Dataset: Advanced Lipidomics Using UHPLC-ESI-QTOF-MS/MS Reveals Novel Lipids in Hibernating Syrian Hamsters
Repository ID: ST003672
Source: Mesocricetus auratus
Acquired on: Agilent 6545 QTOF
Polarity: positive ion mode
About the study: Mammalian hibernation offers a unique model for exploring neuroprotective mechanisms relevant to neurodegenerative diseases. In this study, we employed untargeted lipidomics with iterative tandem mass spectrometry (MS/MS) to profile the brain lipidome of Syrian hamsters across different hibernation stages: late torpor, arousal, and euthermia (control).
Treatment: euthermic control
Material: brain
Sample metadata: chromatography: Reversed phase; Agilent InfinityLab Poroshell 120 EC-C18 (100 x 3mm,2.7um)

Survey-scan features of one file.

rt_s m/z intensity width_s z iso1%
141 433.317 5.2e3 7 1 28
144 922.010 4.0e4 496 - -
144 556.441 6.0e3 6 1 32
145 400.342 2.1e4 5 1 28
146 496.340 5.0e4 5 1 23
146 402.357 7.9e3 11 1 25
147 512.415 8.0e3 6 1 29
151 288.290 6.4e4 5 1 16
151 468.389 7.6e3 6 1 29
152 300.289 9.4e3 7 1 21
154 424.363 7.7e3 5 1 25
155 923.012 7.6e3 514 - -
156 426.358 2.4e4 6 1 28
157 496.341 3.7e5 5 1 21
157 522.355 4.3e4 5 1 28
157 518.322 1.7e4 5 1 30
157 554.393 1.1e4 4 1 33
157 104.107 8.3e3 5 1 7
162 410.374 7.3e3 5 1 30
163 454.293 2.0e4 4 1 25
163 480.309 1.7e4 5 1 22
166 530.324 8.3e3 5 1 30
167 522.356 1.7e5 5 1 26
167 544.337 9.1e3 5 1 27
167 104.107 6.4e3 6 - -
173 480.309 4.1e4 6 1 24
173 502.290 6.5e3 6 1 31
175 530.324 1.1e4 5 1 30
181 316.321 4.7e4 6 1 19
185 371.101 4.4e4 4 1 32
185 554.176 3.6e4 4 1 49
185 595.202 1.7e4 5 1 52
185 438.298 8.0e3 5 1 22
185 537.149 5.3e3 4 1 53
192 300.289 9.7e3 4 - -
194 464.314 2.2e4 6 1 26
197 428.374 1.7e4 5 1 27
197 524.371 9.7e3 4 1 24
197 430.389 7.8e3 11 1 25
202 326.305 1.3e4 5 1 22
202 384.358 5.9e3 6 - -
203 482.324 5.2e3 5 1 30
207 316.321 3.0e4 5 1 20
207 452.394 5.5e3 112 1 30
208 524.371 9.0e4 5 1 26
208 546.353 5.8e3 5 1 26
208 104.107 5.3e3 5 - -
209 508.339 8.0e3 5 1 28
213 353.266 7.4e4 5 1 20
213 482.324 4.8e4 5 1 23
213 331.284 1.3e4 5 1 22
213 727.600 1.2e4 5 1 44
213 683.543 8.2e3 5 1 39
213 369.240 6.2e3 6 1 25
214 504.306 9.3e3 5 1 32
215 550.386 8.4e3 5 1 37
220 508.340 7.8e3 5 1 27
224 444.379 1.9e4 5 - -
226 628.195 9.0e4 4 1 54
226 669.221 4.0e4 4 1 61
226 371.101 9.8e3 4 1 31
226 223.064 6.7e3 4 1 21
234 466.330 9.3e3 5 1 25
236 444.379 2.6e4 5 1 25
247 568.191 2.6e4 4 1 52
247 609.217 6.9e3 4 1 51
253 381.297 9.9e3 4 - -
254 382.441 1.4e4 43 - -
259 743.240 6.6e4 5 1 62
259 497.395 5.7e3 5 1 37
260 702.214 1.1e5 4 1 66
260 381.297 1.0e5 6 1 21
260 359.316 3.8e4 5 1 25
260 376.342 1.5e4 5 - -
260 739.605 1.1e4 6 1 46
260 341.304 1.1e4 5 1 20
260 397.271 7.8e3 7 1 27
260 128.954 7.1e3 374 - -
260 805.539 5.7e3 5 1 50
261 391.284 3.6e4 6 1 26
261 449.337 1.9e4 12 1 30
261 149.023 9.7e3 6 1 9
261 783.663 5.4e3 10 1 45
265 371.316 1.2e4 35 1 23
281 368.425 2.5e4 54 1 31
282 642.210 4.0e4 5 1 56
282 683.237 1.6e4 5 1 58
290 817.259 1.3e5 4 1 72
290 776.233 1.3e5 5 1 71
299 338.342 1.4e4 5 1 22
321 716.229 3.4e4 5 1 66
321 757.255 2.5e4 5 1 64
328 891.278 1.2e5 5 1 79
328 850.251 9.3e4 5 1 80
332 657.235 1.5e4 6 1 27
332 941.475 7.1e3 6 2 103
332 1181.751 5.2e3 6 1 56
343 111.092 1.5e4 386 - -
348 429.373 1.3e4 6 - -
362 599.504 3.3e4 6 1 41
362 881.514 1.3e4 6 1 50
362 859.533 1.1e4 6 1 52
362 903.496 6.6e3 6 1 52
370 625.519 1.7e4 6 1 46
370 878.569 1.1e4 6 1 57
370 907.530 7.5e3 7 1 51
370 885.548 7.5e3 7 1 46
374 589.461 4.9e4 7 1 33
374 831.274 2.4e4 6 1 74
374 790.248 2.4e4 6 1 72
375 531.408 1.2e4 8 1 35
379 965.297 7.6e4 6 1 93
379 924.270 6.0e4 6 1 90
379 836.523 9.7e3 7 1 55
379 804.553 5.6e3 9 1 55
381 834.527 5.2e3 17 1 54
383 744.598 7.8e3 7 1 48
383 726.587 5.9e3 7 1 49
384 854.569 1.7e4 7 1 54
393 780.553 7.6e3 8 1 42
394 812.522 6.6e3 7 1 51
398 728.603 1.8e4 6 1 45
398 830.569 1.0e4 8 1 50
398 750.585 7.4e3 6 1 48
412 806.569 7.0e3 8 1 48
418 577.519 8.0e3 10 1 35
433 640.587 1.5e4 21 1 38
434 395.305 1.1e4 18 1 23
434 443.305 1.1e4 16 - -
434 409.321 9.7e3 18 1 24
434 429.289 9.4e3 17 1 23
434 725.557 8.1e3 9 1 47
434 423.336 7.6e3 18 - -
434 457.321 7.1e3 17 - -
435 703.576 3.0e5 6 1 39
435 627.535 1.2e5 6 1 43
435 887.564 3.8e4 6 1 50
435 945.617 9.6e3 4 1 48
435 904.591 9.0e3 7 1 54
435 856.585 5.9e3 7 1 70
436 931.528 1.9e4 8 1 43
436 577.519 1.6e4 7 1 44
436 369.351 1.1e4 11 1 30
436 656.539 8.9e3 7 1 41
437 909.547 4.8e4 7 1 49
437 598.486 8.6e3 6 1 46
439 706.539 1.8e5 7 1 37
440 764.590 2.3e4 9 1 42
442 836.544 1.6e5 17 1 46
443 894.597 7.8e3 7 1 51
444 858.526 3.7e4 17 1 48
444 880.507 1.8e4 15 1 49
444 864.266 1.3e4 8 - -
444 902.489 1.1e4 15 1 47
445 905.293 1.5e4 6 1 88
445 865.267 1.2e4 7 1 79
445 758.625 7.1e3 8 1 47
446 594.556 2.2e4 7 1 38
446 722.554 5.5e3 8 1 42
447 864.624 3.5e5 8 1 48
447 1039.315 4.2e4 7 1 102
447 998.288 3.1e4 8 1 95
448 806.572 8.3e5 12 1 50
448 828.552 4.2e4 8 1 48
450 762.528 2.2e4 15 1 43
450 784.509 6.3e3 18 - -
453 729.591 5.6e4 8 1 42
454 732.555 4.0e5 10 1 42
455 754.535 1.4e4 15 1 50
459 790.607 9.2e4 14 1 41
459 840.554 1.5e4 8 1 47
460 832.586 1.7e5 8 1 49
460 890.638 6.2e4 7 1 52
460 854.567 1.2e4 8 1 54
461 764.524 2.9e5 8 1 41
461 786.505 4.6e4 8 1 44
461 822.575 2.9e4 7 1 50
461 788.543 2.6e4 21 1 42
461 808.486 1.7e4 8 1 49
462 810.525 7.0e3 24 1 43
466 748.569 5.7e3 9 1 57
467 782.572 1.4e6 8 1 45
467 840.624 4.2e5 7 1 46
467 804.552 7.1e4 7 1 47
472 790.539 9.2e4 9 1 44
472 812.531 1.5e4 13 1 47
472 834.508 6.7e3 10 1 47
472 848.591 6.2e3 8 1 61
472 705.590 5.9e3 8 1 39
477 522.597 6.0e3 21 - -
480 808.586 2.4e5 9 1 45
480 816.623 4.8e4 7 1 45
480 866.638 3.8e4 8 1 50
480 780.551 1.3e4 9 1 48
480 830.567 1.0e4 9 1 58
481 758.571 3.0e5 8 1 43
481 740.523 1.2e5 8 1 40
481 762.508 1.9e4 9 1 41
481 716.522 9.9e3 10 1 43
481 747.565 9.6e3 8 1 50
481 784.488 7.7e3 9 1 51
481 798.575 6.8e3 8 1 44
485 717.590 5.6e3 9 1 50
491 720.554 2.6e4 9 1 40
491 881.564 7.6e3 15 1 56
494 766.539 1.1e5 9 1 44
494 788.525 1.7e4 10 - -
495 784.585 2.8e4 10 1 45
495 810.504 8.5e3 10 1 49
507 746.570 3.9e4 11 1 43
509 742.538 6.2e3 11 1 46
513 748.528 1.8e5 9 1 39
513 770.510 2.8e4 9 1 46
513 792.491 1.3e4 10 1 47
513 806.579 1.0e4 7 1 47
514 808.585 3.0e4 14 1 43
514 784.585 2.2e4 12 1 48
516 778.538 5.4e3 9 1 50
519 605.550 6.2e3 10 1 47
523 772.585 5.3e3 14 1 44
523 718.574 5.3e3 15 1 56
525 796.584 7.4e3 10 1 48
526 774.544 1.1e5 10 1 43
527 796.525 1.8e4 11 1 52
527 818.507 8.0e3 12 1 53
527 832.596 7.8e3 8 1 56
528 766.581 8.9e4 9 1 41
528 802.651 2.5e4 7 1 45
529 744.598 3.8e4 10 1 43
529 726.588 2.7e4 10 1 47
531 766.539 1.4e4 9 1 53
534 750.543 1.3e4 10 1 49
536 668.619 1.5e4 22 1 44
537 596.573 7.1e4 10 1 36
537 538.519 1.2e4 9 1 43
537 520.509 8.6e3 9 1 40
538 724.528 9.0e4 9 1 41
538 1072.307 1.8e4 8 1 105
538 746.509 1.5e4 10 1 47
538 560.501 1.1e4 10 1 36
538 768.491 6.9e3 9 1 47
539 1113.334 2.5e4 8 1 107
540 979.311 1.3e4 9 1 92
540 938.285 1.1e4 9 1 85
541 700.527 6.9e3 12 1 49
542 768.589 1.2e4 10 1 50
542 782.580 7.0e3 8 1 47
545 731.609 1.6e6 9 1 42
545 753.589 1.9e5 8 1 39
545 789.659 1.3e4 8 1 49
545 776.560 5.9e3 11 1 47
546 784.585 1.1e4 11 1 51
546 769.563 7.9e3 7 1 48
546 104.107 6.3e3 12 - -
548 1465.167 8.0e3 7 1 99
548 755.070 6.3e3 8 1 49
550 734.572 5.4e6 10 1 44
550 792.625 1.7e6 11 1 43
550 1468.131 4.1e4 7 1 84
550 838.555 2.0e4 13 1 45
550 757.053 1.2e4 8 - -
550 1490.112 8.5e3 6 1 88
550 864.550 8.0e3 12 1 40
551 756.553 3.8e5 10 1 40
551 1484.104 7.2e3 9 1 109
552 772.525 5.2e4 12 1 44
552 841.529 7.0e3 12 1 48
553 750.545 1.9e5 11 1 43
553 810.601 8.2e4 11 1 45
554 868.653 2.4e4 11 1 53
554 808.596 1.5e4 12 1 48
554 794.507 1.0e4 12 1 51
555 832.583 6.1e3 12 1 49
557 840.573 9.7e3 16 1 42
560 750.585 1.1e5 8 1 38
560 786.657 7.2e4 8 1 47
560 726.543 6.4e3 12 1 45
561 892.655 1.1e5 8 1 49
561 710.593 7.9e3 10 1 50
561 766.559 6.2e3 9 1 44
562 834.603 4.6e5 9 1 48
562 728.604 5.4e4 10 1 45
562 856.583 2.5e4 9 1 51
562 1494.145 5.3e3 11 1 102
563 622.589 1.2e5 9 1 41
563 586.517 1.6e4 10 1 44
564 564.535 3.4e4 10 1 41
564 546.524 1.8e4 10 1 37
564 1510.159 7.8e3 9 1 95
564 812.541 6.6e3 36 - -
565 1594.176 6.7e3 8 1 94
568 760.589 8.6e6 15 1 53
568 818.641 2.2e6 16 1 46
568 782.569 6.1e5 15 1 43
568 1520.165 1.9e5 8 1 94
568 798.541 3.3e4 15 1 46
568 1542.144 3.0e4 8 1 101
568 864.570 2.9e4 15 1 44
568 783.070 2.9e4 11 - -
568 1162.356 6.1e3 8 2 124
568 540.303 5.6e3 15 - -
570 790.559 2.7e4 24 1 44
571 890.564 8.4e3 18 1 47
572 768.554 1.8e4 11 1 49
572 860.616 1.3e4 12 1 54
572 867.545 8.6e3 19 1 49
576 721.508 5.2e5 12 1 44
576 663.454 1.7e5 12 1 41
576 685.435 6.2e3 11 1 42
581 792.556 5.0e5 11 1 44
581 814.536 9.4e4 10 1 44
581 836.518 2.5e4 12 1 49
581 768.595 1.4e4 8 1 43
582 850.607 6.4e4 9 1 46
583 808.583 5.2e4 10 1 43
583 409.321 5.9e3 16 1 25
583 443.305 5.3e3 14 1 32
584 786.603 6.2e5 14 1 44
584 844.655 2.7e5 10 1 45
584 848.659 6.8e3 12 1 48
585 826.676 9.9e3 12 1 51
585 808.666 8.1e3 12 1 57
585 395.305 6.7e3 16 - -
587 776.592 8.4e3 11 1 47
588 718.538 6.3e4 12 1 41
588 740.520 1.1e4 12 1 43
590 868.655 1.4e5 9 1 47
590 832.583 2.8e4 10 1 49
591 810.603 5.9e5 10 1 45
597 750.543 8.9e3 10 1 45
599 537.395 1.1e4 21 1 32
600 748.584 7.0e3 14 1 42
601 733.622 2.9e4 13 1 42
602 836.616 1.8e4 15 1 50
604 766.535 1.7e4 14 1 46
605 744.554 1.1e5 12 1 41
605 532.439 1.8e4 25 1 36
606 573.466 5.6e4 24 1 35
606 788.517 8.2e3 14 1 46
608 515.413 1.1e4 26 1 36
609 802.606 1.1e4 10 1 49
610 610.588 1.1e4 9 1 44
610 818.638 8.3e3 10 1 55
610 395.305 7.5e3 13 1 25
610 443.305 6.4e3 11 1 27
611 768.555 3.7e5 11 1 42
611 790.538 6.3e4 11 1 40
611 826.607 6.0e4 9 1 45
611 844.653 2.3e4 9 1 50
611 812.518 2.1e4 12 1 47
611 409.321 6.7e3 12 1 26
611 429.289 5.9e3 11 1 29
612 423.336 6.0e3 11 1 26
614 788.672 3.9e4 8 1 46
614 810.682 2.0e4 11 1 47
614 832.662 1.0e4 12 1 52
615 752.601 2.5e4 9 1 45
615 776.559 5.9e3 15 1 48
616 730.619 1.0e4 12 1 49
618 752.559 7.3e3 18 - -
618 745.621 6.1e3 13 1 50
623 794.569 5.5e3 15 1 48
625 748.586 1.9e4 15 1 40
626 718.574 9.0e3 14 1 49
635 802.676 5.7e3 12 1 60
645 744.589 7.3e3 15 1 53
646 128.954 5.8e3 52 - -
647 774.602 3.8e4 17 1 47
648 752.559 3.8e4 13 1 45
648 774.541 7.9e3 13 1 49
651 720.590 1.7e4 14 1 48
657 776.560 1.3e5 11 1 47
657 820.522 1.2e4 11 1 44
658 798.541 2.4e4 12 1 47
658 834.611 7.6e3 13 1 58
664 770.604 8.3e3 14 1 53
665 1187.352 1.9e4 8 1 115
665 1146.325 1.2e4 8 1 107
666 778.574 9.0e4 11 1 46
666 800.556 1.7e4 12 1 53
666 822.538 7.7e3 12 1 48
666 768.587 6.7e3 13 1 43
667 746.607 1.7e5 13 1 38
667 836.622 1.7e4 17 1 47
667 804.658 1.6e4 15 1 53
667 812.697 1.0e4 9 1 54
668 702.543 1.0e5 9 1 41
668 724.525 1.9e4 10 1 45
668 760.594 1.4e4 12 1 43
670 1053.330 1.6e4 7 1 99
670 1012.303 1.1e4 7 1 90
673 754.619 4.8e4 7 1 45
674 794.613 2.5e5 8 1 43
674 772.627 7.8e4 10 1 43
674 794.572 4.6e4 6 1 44
674 816.552 8.8e3 7 1 53
675 830.683 1.2e5 7 1 44
675 852.622 9.6e3 7 1 57
676 838.632 1.2e4 9 1 47
676 409.320 7.9e3 18 1 26
